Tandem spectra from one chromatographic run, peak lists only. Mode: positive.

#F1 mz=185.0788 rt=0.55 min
185.0782	100
117.9804	15
105.9411	12
159.0018	10
116.9328	9
124.9932	8
81.0396	8
120.0261	8
176.0753	8
143.9953	8
146.9579	7
98.9636	7
119.9501	7
153.9574	7

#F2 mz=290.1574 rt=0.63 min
290.1594	100
85.0302	22
213.0766	21
111.0449	19
231.0878	18
129.0538	13
263.0813	9
164.9886	8
219.0166	8
225.9901	7
146.0454	7
176.9530	7
177.0075	7
86.0975	6

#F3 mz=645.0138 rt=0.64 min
645.0123	100
622.0339	69
585.8851	35
596.0578	35
414.9380	34
419.9177	34
473.0677	33
260.8022	32
481.8815	29
560.0196	29
604.8643	28
144.0668	27
430.9445	27
459.8601	27

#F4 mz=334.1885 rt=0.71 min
334.1851	100
149.0605	56
136.0638	43
150.0663	33
123.0555	19
171.0383	19
85.0322	18
298.0747	17
271.9344	15
264.0305	12
265.0489	12
145.0495	11
166.0309	11
225.0462	11

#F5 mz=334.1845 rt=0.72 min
334.1818	100
149.0589	87
136.0633	27
123.0566	24
235.9899	17
80.0021	16
214.0976	16
167.1881	15
299.0863	15
84.9588	14
276.0895	14
117.0540	13
262.7573	13
180.0634	13

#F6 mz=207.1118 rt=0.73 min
207.1092	100
105.0333	14
89.0643	8
102.0554	8
114.9675	8
144.0004	8
191.0382	7
177.0119	7
185.0868	7
184.0469	6
189.0280	6
101.0610	6
148.0444	6
180.9628	5

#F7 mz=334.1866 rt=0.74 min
334.1846	100
149.0604	84
136.0617	36
285.0475	25
149.0278	24
171.0617	22
103.0415	19
215.9646	18
137.0613	18
316.1149	17
105.0324	16
261.0497	16
232.0873	16
121.0289	15

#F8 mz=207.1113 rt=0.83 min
207.1093	100
165.0974	9
128.0428	8
149.0463	8
166.9916	7
125.9868	7
84.9597	6
174.9830	6
181.1061	6
165.1192	5
184.9789	5

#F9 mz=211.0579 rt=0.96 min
211.0570	100
168.0130	12
84.9608	11
149.0616	10
166.9855	10
201.0373	10
190.7707	10
120.0571	8
182.9962	8
193.0155	8
200.0732	8
205.0041	8
124.0294	8
117.9888	8

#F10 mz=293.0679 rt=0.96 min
202.0389	100
211.0295	38
243.0419	31
138.0250	29
121.0668	27
203.0335	17
275.0528	17
129.0235	13
136.0307	13
97.0136	11
280.9115	10
239.0208	9
154.0446	9
239.9243	9

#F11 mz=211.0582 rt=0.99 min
211.0581	100
149.0558	12
171.0278	9
178.0323	9
121.0639	9
102.9714	8
138.9915	8
140.9579	8
192.0953	8
97.9960	7
162.0058	7
163.0085	7
193.1259	7
170.9623	7

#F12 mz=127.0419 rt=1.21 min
127.0392	100
84.9606	31
102.9730	10
99.0488	4
100.0300	4
114.0232	3
84.0466	3
120.9715	3
108.0407	3
85.9881	2
86.9575	2

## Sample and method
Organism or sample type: Homo sapiens
Instrument: impact
Sample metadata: clinical group: healthy; method: C18 reverse phase, ESI positive, Maxis Impact HD; extract: ethanol-water (9:1); material: feces; time: day 24
Dataset: Malawi Legume Study
Repository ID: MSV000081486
